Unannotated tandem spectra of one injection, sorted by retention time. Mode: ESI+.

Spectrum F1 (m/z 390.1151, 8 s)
large [above 30% of base peak]: 283.031 285.047. medium [5-30%]: 269.013 303.323 255.837 61.975 73.963.

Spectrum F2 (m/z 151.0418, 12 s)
large [above 30% of base peak]: 151.042 69.058 95.086 100.936 123.080 81.070 82.053 109.102 73.047 93.055 109.065 77.024 75.044. medium [5-30%]: 95.073 86.024 79.981 75.027.

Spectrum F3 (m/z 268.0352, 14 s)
large [above 30% of base peak]: 73.047 91.058 253.984 230.002 268.036 266.020. medium [5-30%]: 74.047 92.058 229.001 71.006 74.051 252.006 228.023 92.063 212.028 241.948 248.011 226.044.

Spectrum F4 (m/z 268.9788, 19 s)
large [above 30% of base peak]: 268.978. small [below 5%]: 225.158 118.012 79.110 103.986.

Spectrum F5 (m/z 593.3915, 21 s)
large [above 30% of base peak]: 74.097 183.162. medium [5-30%]: 185.160 147.186. small [below 5%]: 223.031 297.246 173.125 90.927 288.286.

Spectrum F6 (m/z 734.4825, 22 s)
large [above 30% of base peak]: 74.097 183.162 185.159. medium [5-30%]: 147.186 303.322 184.166 708.355. small [below 5%]: 256.210 66.047 276.076 106.858.

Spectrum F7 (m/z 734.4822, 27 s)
large [above 30% of base peak]: 74.097 183.162 185.160. medium [5-30%]: 147.186 303.317. small [below 5%]: 75.100 575.546 51.064 294.226 123.026 137.897 103.926.

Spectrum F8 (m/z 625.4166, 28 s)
large [above 30% of base peak]: 74.097 185.160. medium [5-30%]: 183.162 147.186 62.900.

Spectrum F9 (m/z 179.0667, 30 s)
large [above 30% of base peak]: 156.051 133.035 174.061 151.045. medium [5-30%]: 179.065 115.024 174.026. small [below 5%]: 138.041 128.019 133.101 57.071 161.096 119.086 97.014 100.025 153.978 94.032 151.075.

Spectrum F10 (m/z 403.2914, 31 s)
large [above 30% of base peak]: 374.942 260.962 242.951 258.964. medium [5-30%]: 218.984 375.943 259.965 240.953 220.981 278.972 356.933 261.963 397.958 318.952 232.967 241.955 219.984 243.951.

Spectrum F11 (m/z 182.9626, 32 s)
large [above 30% of base peak]: 162.994 134.999. medium [5-30%]: 153.010 116.989 144.983 172.978 98.978 126.973. small [below 5%]: 160.064 160.082 178.075 86.993 68.983 154.968 160.046 105.004 132.051 158.015.

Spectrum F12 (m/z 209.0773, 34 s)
large [above 30% of base peak]: 186.061 158.066. medium [5-30%]: 176.077 204.072 162.994 209.077 168.050 140.056. small [below 5%]: 186.010 181.083 128.020 144.983 185.986 199.093.

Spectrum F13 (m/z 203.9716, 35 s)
large [above 30% of base peak]: 180.960 128.019 198.926. medium [5-30%]: 198.993 101.026 100.025 86.993 198.971 146.030 105.004 68.983 180.982 193.988 82.014 119.036 110.009 83.015 118.035.

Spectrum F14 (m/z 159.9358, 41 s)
large [above 30% of base peak]: 137.002 118.992 64.016. medium [5-30%]: 100.981 136.001 117.991 128.019 59.955 146.030 100.025 155.013. small [below 5%]: 99.981 142.008 58.954 118.035 136.046 119.019 86.993.

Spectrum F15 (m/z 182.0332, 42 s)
large [above 30% of base peak]: 136.001 117.991. medium [5-30%]: 99.980 159.017 58.954 141.007. small [below 5%]: 102.022 120.033 100.025 76.965 82.945 94.976 84.012 163.938 118.034 172.081.

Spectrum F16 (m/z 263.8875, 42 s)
large [above 30% of base peak]: 64.016. medium [5-30%]: 80.948 240.983. small [below 5%]: 82.945 232.894 228.183.

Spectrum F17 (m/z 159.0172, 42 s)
large [above 30% of base peak]: 136.001 117.991. medium [5-30%]: 99.980 58.954 159.017 141.007 154.012. small [below 5%]: 76.964 64.016 118.035 94.975.

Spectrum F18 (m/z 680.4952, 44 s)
large [above 30% of base peak]: 80.948 82.946. medium [5-30%]: 292.785 217.246 294.783 96.922 290.787. small [below 5%]: 196.864 234.826 352.737 98.919 303.323 138.907 91.877 198.862 657.002 461.936.

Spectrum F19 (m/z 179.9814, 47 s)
large [above 30% of base peak]: 100.025 118.035 82.014. medium [5-30%]: 179.981. small [below 5%]: 123.040 174.976 141.051 156.966 121.089 163.062 157.018 161.940 161.971 58.999.

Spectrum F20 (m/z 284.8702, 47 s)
large [above 30% of base peak]: 164.921. medium [5-30%]: 190.988 268.978. small [below 5%]: 270.977 82.946 270.947 80.949 219.832 225.125 270.123 102.989 197.092 223.225.

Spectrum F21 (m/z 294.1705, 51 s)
large [above 30% of base peak]: 294.170 190.989. medium [5-30%]: 214.004 270.945 242.950 265.967 80.948. small [below 5%]: 276.127 172.978 260.961 276.089 276.161 82.946 249.124 194.117 191.991 230.118 234.112.

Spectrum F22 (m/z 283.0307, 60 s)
large [above 30% of base peak]: 268.978. medium [5-30%]: 265.118 266.999 265.081 237.086 221.091 221.129 247.107 193.098 237.123 60.056 148.075 219.076 251.138 220.097 138.054. small [below 5%]: 86.061 223.107.

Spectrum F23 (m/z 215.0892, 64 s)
large [above 30% of base peak]: 215.088. medium [5-30%]: 74.097 173.093 114.055 170.081 142.005 155.082 169.065 111.045 126.055 159.031 128.071 95.049 141.000 169.099 70.066 93.986 173.059.

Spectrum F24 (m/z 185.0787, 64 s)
large [above 30% of base peak]: 185.079. medium [5-30%]: 74.097 102.092. small [below 5%]: 103.095 125.060 175.045 111.044 167.082 95.049 141.022 85.029 83.049 126.056 129.086 52.032 71.050 100.062 138.077.

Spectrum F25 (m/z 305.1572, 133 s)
large [above 30% of base peak]: 305.155. medium [5-30%]: 259.100 213.092 157.101 287.101 185.096 287.139 175.076 171.081 143.086 231.103 199.076 173.096 159.081. small [below 5%]: 159.117 273.124 131.086 241.086.

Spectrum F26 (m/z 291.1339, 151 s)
large [above 30% of base peak]: 291.133. medium [5-30%]: 273.121 273.083 245.126 218.027 217.086 157.101 187.086 145.101 274.107 203.070 131.085 159.117 159.080 202.123 245.082 121.065 189.091.

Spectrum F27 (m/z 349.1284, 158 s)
large [above 30% of base peak]: 331.126 74.097 285.114 303.130 217.936 215.107 197.096 185.096 229.086 173.096 201.091 257.118 229.122 257.081 213.091 187.076 171.081 143.086.

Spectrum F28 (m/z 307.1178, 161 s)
large [above 30% of base peak]: 289.116 261.117 159.080 201.090 173.096 215.107 243.103 145.101 187.075 187.112 289.155 124.076 245.128 131.086 215.070 147.081 143.086 262.107.

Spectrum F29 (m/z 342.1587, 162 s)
large [above 30% of base peak]: 229.001 342.158. medium [5-30%]: 227.022 250.129 74.097 247.012 324.147. small [below 5%]: 210.990 252.018 230.981 248.990 324.107 192.982 278.103 114.092.

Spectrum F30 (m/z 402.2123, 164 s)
large [above 30% of base peak]: 74.097. medium [5-30%]: 194.049 57.071. small [below 5%]: 321.096 384.120 275.091 293.100 367.099 349.130 303.090 201.091 187.112 124.076 173.058 233.081 173.095 109.065 95.050.

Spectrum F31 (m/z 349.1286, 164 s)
large [above 30% of base peak]: 331.124 303.128 215.107 229.086 285.114 257.115 201.091 185.096 243.103 157.101 257.082 213.091 74.097 229.122 197.097 173.096 215.070 239.107.

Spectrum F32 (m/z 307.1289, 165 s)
large [above 30% of base peak]: 307.127 289.116 234.113 215.106 261.118 173.096 145.101. medium [5-30%]: 243.103 159.081 201.091 161.097 187.112 189.091 187.076 215.070 219.102 135.081 199.112.

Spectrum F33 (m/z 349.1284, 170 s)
large [above 30% of base peak]: 257.117 331.123 285.112 303.127 201.091 215.106 243.102 159.080 157.101 257.081 229.086 185.096 229.122 187.075 173.096 143.085 239.106 171.079.

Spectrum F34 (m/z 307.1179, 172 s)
large [above 30% of base peak]: 187.112 289.116 215.106 173.097 201.091 261.117 145.101 243.102 189.091 187.076 159.081 131.086 157.101 177.091 143.085 119.086 171.080 105.070.

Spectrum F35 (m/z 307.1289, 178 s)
large [above 30% of base peak]: 307.127 215.106 289.115 140.071 243.103 261.119 173.096. medium [5-30%]: 187.111 201.091 145.101 159.080 124.076 187.075 147.080 189.091 131.086 143.086 161.096.

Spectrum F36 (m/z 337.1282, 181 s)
large [above 30% of base peak]: 138.092 319.125 273.114 291.128 231.101 217.085 245.116 213.091 157.102 189.091 227.108 185.096 203.106 201.091 301.109 173.096 159.081 147.081.

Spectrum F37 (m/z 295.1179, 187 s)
large [above 30% of base peak]: 203.106 124.076 249.159 277.154 231.103 154.086 161.096 189.091 175.075 208.097 84.081 190.087 249.111 190.122 109.065 157.101 218.938 133.101.

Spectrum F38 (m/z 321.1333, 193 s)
large [above 30% of base peak]: 215.106 257.118 303.130 229.122 275.131 159.080 157.102 187.111 201.091 187.075 173.096 203.106 131.086 229.086 145.101 189.091 159.117 143.086.

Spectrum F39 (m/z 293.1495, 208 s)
large [above 30% of base peak]: 293.149 201.091 173.096 234.113 247.096 159.080 275.135 187.112 229.087 161.096 159.117 201.127 157.101 187.075 112.076. medium [5-30%]: 247.135 219.100 145.101.

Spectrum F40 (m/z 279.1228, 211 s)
large [above 30% of base peak]: 173.096 187.113 145.101 233.118 215.106 161.096 261.116 140.107 122.060 159.081 191.105 219.100 205.122 133.101 177.091 119.086 159.117 163.075.

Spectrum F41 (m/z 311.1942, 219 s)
large [above 30% of base peak]: 311.195 173.096 191.107 247.095. medium [5-30%]: 161.096 219.100 177.091 205.085 159.081 119.086 201.090 265.105 175.112 83.050 133.102 157.101 203.107 147.081.

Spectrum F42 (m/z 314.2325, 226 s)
large [above 30% of base peak]: 314.236. medium [5-30%]: 156.102 74.097 254.212 236.201 184.133 98.097 138.092 114.092 296.222 96.081. small [below 5%]: 156.139 272.132 81.070 233.114 95.086 244.100 190.122.

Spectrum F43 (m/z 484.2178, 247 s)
large [above 30% of base peak]: 74.097. medium [5-30%]: 217.895 57.071. small [below 5%]: 484.212 303.340 295.137 159.079 284.137.

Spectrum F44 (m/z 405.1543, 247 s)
large [above 30% of base peak]: 405.160 74.097 387.234 341.138 387.147 313.143 359.151 253.122 157.101 267.138 171.117. medium [5-30%]: 83.050 215.107 295.133 229.123 159.081 135.081 199.112.

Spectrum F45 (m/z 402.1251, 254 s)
large [above 30% of base peak]: 402.122 268.978 270.958 74.097. medium [5-30%]: 285.009 288.967 272.937. small [below 5%]: 384.108 218.147 290.945 57.070 60.081 286.986 321.132 218.120 275.125 303.338 367.136.

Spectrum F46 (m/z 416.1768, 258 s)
large [above 30% of base peak]: 74.097 285.010. medium [5-30%]: 416.183 217.091 268.979 57.071 217.118 398.165. small [below 5%]: 83.050 353.121 317.137 335.111 303.342 203.109 227.108 129.071 335.151 229.121.

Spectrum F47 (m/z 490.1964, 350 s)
large [above 30% of base peak]: 490.195 74.097 91.058 73.048 359.029. medium [5-30%]: 342.998 324.986 285.009 57.071 114.074 324.148 472.185. small [below 5%]: 401.373 93.037 334.803 71.050 115.044.

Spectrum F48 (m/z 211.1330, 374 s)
large [above 30% of base peak]: 123.081 211.131 153.091. medium [5-30%]: 151.112 125.096 111.044 147.117 165.127 81.071 71.050 183.118 123.117 193.123 105.070 69.071 141.091 155.086 119.086.

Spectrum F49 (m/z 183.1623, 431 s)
large [above 30% of base peak]: 74.097. medium [5-30%]: 113.964 57.071 98.985 131.975 72.938 159.946. small [below 5%]: 123.081 168.093 81.071 141.070 155.086 159.970 127.016 141.959 137.097 109.102 155.975.

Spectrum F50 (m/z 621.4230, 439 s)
large [above 30% of base peak]: 74.097 183.163. medium [5-30%]: 185.160 147.186. small [below 5%]: 122.150 143.867 76.963.

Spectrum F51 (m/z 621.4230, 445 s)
large [above 30% of base peak]: 74.097 183.162. medium [5-30%]: 147.186 185.160 218.173. small [below 5%]: 75.100 400.086 437.299 438.099 292.170.

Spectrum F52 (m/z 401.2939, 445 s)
large [above 30% of base peak]: 74.097. medium [5-30%]: 183.162 219.164 57.071. small [below 5%]: 337.178 147.186 107.086 83.050 189.127 295.169 309.185 219.140 171.117 197.132 159.117 111.045 119.086 239.145.

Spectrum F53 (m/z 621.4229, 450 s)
large [above 30% of base peak]: 74.097 183.162. medium [5-30%]: 185.159 147.186. small [below 5%]: 303.337 290.042 233.875 544.136 540.972 502.242 92.887 89.929 149.134.

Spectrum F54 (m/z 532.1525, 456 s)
large [above 30% of base peak]: 74.097 418.995 532.151. medium [5-30%]: 402.964 400.985 57.071 417.014. small [below 5%]: 265.809 110.094.

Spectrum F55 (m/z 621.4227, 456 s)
large [above 30% of base peak]: 74.097 183.162. medium [5-30%]: 219.248 185.159 147.185. small [below 5%]: 412.889 240.208 249.829 279.180 592.977 224.811 519.814 252.026 61.934 53.076.

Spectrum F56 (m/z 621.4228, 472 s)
large [above 30% of base peak]: 74.097 183.163. medium [5-30%]: 185.160 147.186. small [below 5%]: 57.071.

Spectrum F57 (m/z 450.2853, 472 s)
large [above 30% of base peak]: 74.097. medium [5-30%]: 219.800 57.071. small [below 5%]: 109.120.

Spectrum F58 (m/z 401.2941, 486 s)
large [above 30% of base peak]: 74.097. medium [5-30%]: 183.162. small [below 5%]: 147.186 355.210 143.086 57.071 213.128 159.115 107.086 105.070 329.037 171.118 59.050 137.850.

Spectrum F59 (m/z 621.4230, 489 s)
large [above 30% of base peak]: 74.097 183.163. medium [5-30%]: 185.160 147.186. small [below 5%]: 573.534 220.774 146.105 151.985.

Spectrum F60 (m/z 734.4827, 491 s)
large [above 30% of base peak]: 74.097 185.160 183.163. medium [5-30%]: 221.027 701.665 354.663 426.347 147.186.

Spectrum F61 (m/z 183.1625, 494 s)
large [above 30% of base peak]: 74.097. medium [5-30%]: 113.964 131.974 57.071 159.969 72.938 168.094 159.945. small [below 5%]: 98.985 95.086 81.071 155.975 155.086 123.081 141.959 90.948 71.086 177.956.

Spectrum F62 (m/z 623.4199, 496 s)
large [above 30% of base peak]: 74.097. medium [5-30%]: 183.162 185.159 623.424 147.185. small [below 5%]: 75.100 158.988 162.023.

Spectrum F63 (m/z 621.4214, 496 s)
large [above 30% of base peak]: 621.418 74.097 183.162. medium [5-30%]: 185.159 147.186. small [below 5%]: 69.045 604.862 75.100 148.021 69.049 595.671 338.863.

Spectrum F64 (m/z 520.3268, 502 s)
large [above 30% of base peak]: 74.097. medium [5-30%]: 218.284 57.070 303.329. small [below 5%]: 60.576 79.485 152.695 71.450 82.246 141.755.

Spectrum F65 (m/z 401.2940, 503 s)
large [above 30% of base peak]: 74.097. medium [5-30%]: 216.891 183.162. small [below 5%]: 303.319 147.186 57.071 183.115 230.084 159.116 93.071 147.137.

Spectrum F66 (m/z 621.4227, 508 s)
large [above 30% of base peak]: 74.097 183.162. medium [5-30%]: 621.418 147.185 185.160 222.752. small [below 5%]: 515.031 460.027.

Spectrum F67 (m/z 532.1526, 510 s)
large [above 30% of base peak]: 418.995 532.152 74.097 402.964. medium [5-30%]: 400.985 303.317 57.071 417.014. small [below 5%]: 299.895 357.812 190.925 179.069 384.954 265.076 243.104.

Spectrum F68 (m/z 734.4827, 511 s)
large [above 30% of base peak]: 74.097 185.159 183.162. medium [5-30%]: 303.322 147.186 193.839.

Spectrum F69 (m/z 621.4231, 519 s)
large [above 30% of base peak]: 74.097 183.162. medium [5-30%]: 185.158 147.185. small [below 5%]: 369.979.

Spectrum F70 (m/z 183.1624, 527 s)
large [above 30% of base peak]: 74.097. medium [5-30%]: 113.964 57.071 131.974 159.969 72.938. small [below 5%]: 155.085 95.086 118.967 81.070 97.969 159.946 118.991 155.975 98.985 109.101 168.094 71.086.

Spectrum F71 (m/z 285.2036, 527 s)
large [above 30% of base peak]: 285.205. medium [5-30%]: 183.118 239.145. small [below 5%]: 197.133 225.128 243.139 211.149 119.086 147.915 173.134 239.180 141.069 107.086 159.116 175.227 199.113.

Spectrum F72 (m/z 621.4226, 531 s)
large [above 30% of base peak]: 74.097 183.162. medium [5-30%]: 185.159 147.186. small [below 5%]: 303.321 61.936 209.915 77.005.

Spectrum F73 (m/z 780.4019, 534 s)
large [above 30% of base peak]: 74.097. medium [5-30%]: 217.852 57.071 303.312 303.345 58.954.

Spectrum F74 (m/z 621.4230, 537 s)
large [above 30% of base peak]: 74.097 183.162. medium [5-30%]: 185.160 147.186. small [below 5%]: 557.964.

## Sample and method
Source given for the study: environmental samples
Instrument: Q Exactive HF
Preparation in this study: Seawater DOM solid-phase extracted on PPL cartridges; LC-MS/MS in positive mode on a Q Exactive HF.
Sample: method: LC-MS/MS positive mode, Q Exactive HF; extract: PPL solid-phase extraction; setting: incubation experiment E1; material: seawater dissolved organic matter
Study: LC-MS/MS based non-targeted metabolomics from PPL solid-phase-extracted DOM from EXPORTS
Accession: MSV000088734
